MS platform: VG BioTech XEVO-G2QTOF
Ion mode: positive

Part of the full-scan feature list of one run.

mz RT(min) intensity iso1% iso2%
527.243 3.77 4.5e2 - -
624.289 3.77 4.5e2 - -
448.094 3.77 1.2e3 - -
619.254 3.77 7.4e2 - -
85.029 3.77 6.1e2 - -
217.072 3.77 7.9e2 - -
427.145 3.77 1.2e3 17 -
97.027 3.77 9.8e2 - -
133.049 3.77 7.2e2 - -
223.060 3.77 6.3e2 - -
694.222 3.77 5.6e2 - -
501.090 3.77 4.6e2 - -
115.038 3.77 8.5e2 - -
449.103 3.77 8.4e2 - -
277.091 3.77 7.4e2 - -
233.138 3.77 7.4e2 - -
174.075 3.77 6.2e2 - -
414.167 3.77 5.5e2 - -
619.225 3.77 5.3e2 49 -
576.286 3.77 4.4e2 - -
163.059 3.78 1.1e3 - -
127.038 3.78 1.1e3 - -
527.229 3.78 8.8e2 - -
197.081 3.78 8.5e2 - -
689.291 3.78 6.6e2 - -
827.336 3.78 6.6e2 19 -
589.199 3.78 6.0e2 - -
245.140 3.78 5.6e2 - -
145.049 3.78 1.3e3 - -
241.070 3.78 9.3e2 - -
245.136 3.78 4.3e2 - -
395.190 3.78 1.3e3 13 -
417.176 3.78 7.2e2 18 -
435.160 3.78 5.4e2 - -
355.103 3.78 4.9e2 - -
621.241 3.78 4.7e2 - -
842.292 3.78 6.4e2 - -
177.052 3.78 5.0e2 - -
435.149 3.78 7.4e2 - -
789.365 3.78 6.5e2 - -
209.119 3.78 4.7e2 - -
590.181 3.78 4.7e2 - -
448.109 3.79 1.2e3 - -
229.073 3.79 5.2e2 - -
449.110 3.79 1.2e3 - -
417.159 3.79 6.2e2 - -
179.069 3.79 1.1e3 - -
265.094 3.79 8.8e2 - -
933.251 3.79 5.4e2 - -
174.073 3.79 4.8e2 - -
163.062 3.79 1.1e3 - -
359.167 3.79 9.4e2 - -
463.142 3.79 5.4e2 - -
339.106 3.79 5.0e2 - -
576.268 3.79 4.8e2 - -
339.112 3.80 6.7e2 - -
933.279 3.80 5.5e2 - -
434.151 3.80 9.4e2 - -
523.191 3.80 5.6e2 - -
163.059 3.80 5.4e2 - -
463.150 3.80 4.8e2 - -
355.107 3.80 5.8e2 - -
369.122 3.80 4.8e2 - -
794.255 3.81 4.3e2 - -
611.151 3.81 4.7e2 - -
107.085 3.81 4.4e2 - -
372.208 3.82 8.4e2 - -
163.038 3.82 1.0e3 - -
678.219 3.82 7.7e2 - -
207.065 3.82 7.3e2 - -
135.116 3.82 5.3e2 - -
793.241 3.82 4.9e2 - -
425.159 3.82 4.3e2 - -
684.267 3.83 5.7e2 - -
986.311 3.83 4.4e2 55 -
665.221 3.83 5.7e2 - -
151.110 3.83 4.8e2 - -
651.230 3.83 9.6e2 - -
793.256 3.83 7.7e2 - -
137.096 3.83 9.4e2 - -
836.293 3.83 6.9e2 - -
679.228 3.83 4.3e2 - -
1043.377 3.84 1.3e3 - -
664.223 3.84 8.3e2 - -
433.140 3.84 6.4e2 - -
678.246 3.84 6.0e2 - -
1181.476 3.84 5.8e2 51 -
251.137 3.84 5.3e2 - -
446.184 3.84 1.1e3 - -
1006.369 3.84 6.5e2 - -
1093.373 3.84 5.3e2 - -
534.269 3.84 7.9e2 - -
207.063 3.84 5.8e2 - -
153.129 3.84 4.5e2 - -
666.228 3.85 1.2e3 - -
664.212 3.85 1.1e3 - -
225.170 3.85 1.1e3 - -
678.224 3.85 8.0e2 - -
372.208 3.85 6.2e2 - -
130.966 3.85 4.5e2 - -
1181.514 3.85 4.5e2 - -
1180.464 3.85 1.0e3 - -
189.127 3.85 9.5e2 - -
836.275 3.85 4.5e2 - -
387.198 3.85 9.0e2 - -
1044.422 3.86 6.1e2 - -
1093.385 3.86 1.1e3 67 -
1180.443 3.86 5.4e2 - -
371.153 3.86 4.4e2 - -
980.389 3.86 1.1e3 61 -
664.202 3.86 7.5e2 40 -
1044.387 3.86 6.1e2 - -
1112.421 3.86 4.5e2 - -
111.019 3.86 4.3e2 - -
369.191 3.86 5.1e2 - -
1043.397 3.87 1.3e3 - -
425.162 3.87 9.0e2 - -
371.212 3.87 5.1e2 - -
1180.464 3.87 8.9e2 - -
980.421 3.87 8.6e2 - -
1094.367 3.87 5.8e2 - -
981.419 3.88 5.0e2 - -
666.225 3.88 4.7e2 - -
980.365 3.88 4.8e2 - -
1297.368 3.88 4.5e2 46 -
387.206 3.88 4.4e2 - -
1037.420 3.88 7.0e2 - -
1043.404 3.88 9.7e2 - -
1036.443 3.89 6.2e2 - -
226.154 3.89 5.5e2 - -
634.208 3.89 4.9e2 - -
1044.410 3.89 4.9e2 - -
1036.402 3.89 1.1e3 - -
1298.403 3.89 4.9e2 36 -
284.130 3.89 5.0e2 - -
1016.335 3.89 9.9e2 - -
968.337 3.89 7.2e2 71 25
631.208 3.90 7.7e2 - -
1016.299 3.90 5.7e2 - -
1297.391 3.90 5.6e2 - -
662.242 3.90 6.7e2 - -
634.214 3.90 4.8e2 - -
631.215 3.90 6.6e2 - -
662.251 3.90 6.3e2 41 -
778.244 3.90 6.2e2 - -
1016.358 3.90 5.3e2 - -
225.171 3.90 4.9e2 - -
316.142 3.91 4.8e2 - -
182.080 3.91 7.1e2 - -
968.363 3.91 6.8e2 - -
652.235 3.91 5.8e2 - -
633.217 3.91 1.1e3 - -
777.227 3.91 6.0e2 - -
588.268 3.91 9.7e2 - -
648.138 3.91 8.7e2 - -
158.965 3.92 5.5e2 - -
778.261 3.92 5.0e2 - -
611.150 3.92 6.6e2 - -
766.307 3.93 7.9e2 - -
606.274 3.93 1.2e3 - -
371.211 3.93 1.1e3 - -
627.170 3.93 7.0e2 - -
1180.459 3.93 9.7e2 - -
627.186 3.93 7.5e2 35 -
571.213 3.94 6.7e2 - -
767.314 3.94 4.7e2 - -
521.248 3.94 5.0e2 - -
137.096 3.94 9.0e2 - -
483.194 3.94 7.0e2 - -
372.209 3.94 5.0e2 - -
768.319 3.94 1.1e3 - -
622.269 3.94 6.7e2 - -
515.149 3.94 4.8e2 47 -
316.143 3.94 6.2e2 - -
363.144 3.95 1.3e3 - -
223.132 3.95 5.0e2 - -
611.158 3.95 5.0e2 - -
576.291 3.95 5.0e2 - -
768.330 3.95 1.1e3 38 18
622.249 3.95 5.3e2 - -
951.368 3.95 5.2e2 - -
483.206 3.95 7.8e2 - -
606.277 3.95 4.3e2 - -
163.038 3.96 6.6e2 18 -
951.379 3.96 5.1e2 - -
571.220 3.96 6.8e2 - -
163.132 3.96 9.5e2 - -
576.271 3.96 8.8e2 - -
633.203 3.96 5.1e2 - -
633.232 3.96 1.1e3 - -
363.141 3.96 9.9e2 - -
370.247 3.96 6.0e2 - -
163.139 3.96 4.7e2 - -
251.165 3.97 8.5e2 - -
634.228 3.97 6.8e2 - -
889.284 3.98 4.4e2 - -
514.147 3.98 4.9e2 - -
251.139 3.98 4.7e2 - -
634.213 3.98 8.0e2 39 -
251.163 3.98 7.6e2 - -
224.162 3.98 5.8e2 - -
634.237 3.98 6.5e2 - -
551.265 3.98 4.8e2 - -
834.265 3.98 8.0e2 - -
680.209 3.98 5.5e2 34 -
252.085 3.99 6.3e2 - -
666.225 3.99 5.6e2 - -
163.039 3.99 9.5e2 - -
207.065 3.99 5.8e2 - -
506.205 3.99 1.4e3 - -
206.081 3.99 9.7e2 - -
649.201 3.99 6.2e2 - -
835.274 3.99 4.7e2 - -
506.200 3.99 1.2e3 - -
551.258 3.99 6.7e2 - -
571.208 3.99 4.3e2 - -
680.197 4.00 5.6e2 47 -
534.263 4.00 7.9e2 - -
606.280 4.00 6.5e2 - -
652.239 4.01 1.4e3 - -
346.158 4.01 4.3e2 - -
252.084 4.01 4.6e2 - -
225.153 4.01 5.1e2 - -
207.061 4.01 5.1e2 - -
680.216 4.02 5.2e2 - -
651.226 4.02 1.4e3 - -
447.192 4.02 8.0e2 - -
372.205 4.02 6.3e2 - -
651.245 4.02 9.4e2 - -
649.221 4.02 6.0e2 - -
579.205 4.02 5.4e2 - -
632.227 4.03 8.4e2 - -
665.213 4.03 5.7e2 - -
606.281 4.03 5.1e2 - -
499.208 4.03 4.8e2 - -
374.171 4.03 1.3e3 24 -
499.187 4.03 5.3e2 - -
158.961 4.03 1.2e3 - -
779.248 4.03 9.1e2 - -
503.258 4.03 6.0e2 - -
860.284 4.04 4.7e2 - -
684.250 4.04 4.6e2 - -
449.115 4.04 4.4e2 - -
285.131 4.04 1.0e3 - -
314.141 4.04 6.6e2 - -
688.252 4.04 5.5e2 - -
684.276 4.05 6.1e2 - -
779.252 4.05 9.4e2 - -
632.214 4.05 6.7e2 - -
207.140 4.05 5.8e2 - -
504.247 4.05 4.7e2 - -
595.169 4.05 4.4e2 - -
111.020 4.05 4.3e2 - -
582.154 4.05 6.6e2 - -
581.161 4.05 1.2e3 - -
285.135 4.05 5.1e2 - -
372.197 4.05 4.7e2 - -
207.138 4.06 5.6e2 - -
226.184 4.06 6.0e2 - -
448.246 4.06 5.4e2 - -
224.136 4.06 6.2e2 - -
667.227 4.06 4.9e2 37 -
860.266 4.06 4.4e2 - -
181.086 4.07 7.2e2 - -
779.270 4.07 7.1e2 - -
196.139 4.07 6.2e2 - -
175.148 4.07 6.1e2 - -
163.040 4.07 5.4e2 - -
837.285 4.07 4.4e2 - -
666.227 4.07 1.2e3 - -
241.145 4.07 8.0e2 - -
251.142 4.07 5.1e2 - -
467.118 4.07 4.6e2 - -
630.203 4.07 1.2e3 - -
305.058 4.07 6.1e2 - -
224.142 4.07 5.4e2 - -
622.276 4.07 5.3e2 - -
182.190 4.07 1.1e3 22 -
305.054 4.07 6.5e2 - -
664.213 4.07 5.7e2 - -
226.180 4.07 5.6e2 - -
448.255 4.07 4.6e2 - -
301.035 4.08 6.2e2 - -
196.143 4.08 8.3e2 - -
286.133 4.08 5.3e2 - -
1070.372 4.08 8.6e2 - -
588.251 4.08 5.2e2 - -
572.279 4.08 4.5e2 - -
1008.468 4.08 1.2e3 53 21
516.183 4.08 8.6e2 - -
135.117 4.08 6.9e2 - -
951.372 4.08 4.6e2 41 -
315.147 4.08 4.5e2 - -
761.253 4.08 5.3e2 - -
924.268 4.08 4.5e2 - -
434.280 4.08 4.3e2 - -
227.165 4.09 9.5e2 - -
609.279 4.09 6.9e2 - -
315.143 4.09 6.2e2 - -
1071.368 4.09 4.5e2 74 -
622.269 4.09 6.1e2 - -
224.135 4.09 6.1e2 - -
1008.494 4.09 4.8e2 - -
588.265 4.09 1.3e3 - -
285.631 4.09 1.1e3 - -
1008.447 4.09 8.2e2 - -
305.059 4.09 5.4e2 - -
1081.476 4.09 5.0e2 - -
533.256 4.09 1.3e3 - -
207.140 4.09 4.4e2 - -
1138.510 4.09 7.5e2 - -
925.320 4.09 5.3e2 - -
271.633 4.09 1.1e3 - -
535.274 4.09 5.1e2 - -
373.224 4.10 6.6e2 - -
1054.371 4.10 5.5e2 57 33
193.160 4.10 5.4e2 - -
149.132 4.10 5.2e2 - -
1138.528 4.10 1.3e3 60 29
448.094 4.10 5.3e2 - -
898.241 4.10 8.9e2 45 -
173.133 4.10 6.2e2 - -
149.134 4.10 5.7e2 - -
925.277 4.10 4.8e2 - -
1139.549 4.11 7.0e2 - -
666.235 4.11 5.0e2 - -
271.631 4.11 7.0e2 - -
648.231 4.11 4.4e2 - -
588.270 4.11 5.9e2 - -
285.040 4.11 4.3e2 - -
1138.501 4.11 7.7e2 - -
571.219 4.11 1.4e3 39 11
534.256 4.11 6.3e2 - -
135.081 4.11 5.0e2 - -
899.222 4.12 7.1e2 - -
925.308 4.12 6.8e2 - -
271.636 4.12 6.6e2 - -
447.090 4.12 6.0e2 - -
571.206 4.12 8.5e2 - -
134.109 4.12 5.1e2 - -
452.123 4.12 1.2e3 - -
372.211 4.12 8.4e2 - -
924.278 4.12 6.2e2 - -
982.369 4.13 9.6e2 - -
134.105 4.13 6.5e2 - -
648.207 4.13 4.3e2 - -
646.269 4.13 4.5e2 - -
608.291 4.13 7.3e2 - -
110.020 4.13 4.8e2 - -
981.378 4.13 1.2e3 - -
648.222 4.13 5.2e2 - -
579.329 4.13 4.9e2 - -
285.633 4.13 4.4e2 - -
447.096 4.14 5.8e2 - -
478.196 4.14 6.0e2 - -
898.205 4.14 1.1e3 - -
448.102 4.14 6.1e2 - -
447.091 4.15 5.0e2 - -
664.198 4.15 9.2e2 - -
449.059 4.15 5.6e2 - -
665.210 4.15 5.0e2 - -
448.093 4.15 5.1e2 - -
371.204 4.16 9.6e2 - -
607.291 4.16 4.3e2 - -
664.215 4.16 1.2e3 - -
606.263 4.16 9.1e2 - -
576.275 4.16 7.4e2 40 -
576.249 4.16 5.5e2 - -
662.267 4.16 4.3e2 - -
648.228 4.19 7.6e2 - -
653.153 4.19 4.7e2 - -
576.262 4.19 1.2e3 - -
706.233 4.19 4.9e2 - -
163.039 4.20 8.0e2 - -
503.249 4.20 1.2e3 - -
225.150 4.20 4.7e2 - -
251.135 4.20 4.6e2 - -
371.220 4.20 4.5e2 - -
476.184 4.20 6.5e2 - -
371.205 4.21 8.5e2 - -
225.148 4.21 4.4e2 - -
649.224 4.21 8.0e2 - -
371.210 4.22 7.8e2 - -
581.207 4.22 7.8e2 - -
503.232 4.22 5.3e2 - -
207.064 4.22 4.8e2 - -
130.965 4.22 5.2e2 - -
496.297 4.22 4.9e2 - -
631.211 4.23 1.3e3 - -
707.242 4.23 4.8e2 - -
649.218 4.23 9.2e2 38 12
621.257 4.24 4.3e2 - -
632.209 4.24 7.4e2 - -
636.251 4.24 1.3e3 29 15
207.138 4.24 1.0e3 - -
705.242 4.24 7.9e2 - -
581.225 4.24 4.8e2 - -
207.066 4.24 1.0e3 - -
706.244 4.24 9.2e2 - -
631.199 4.25 1.2e3 - -
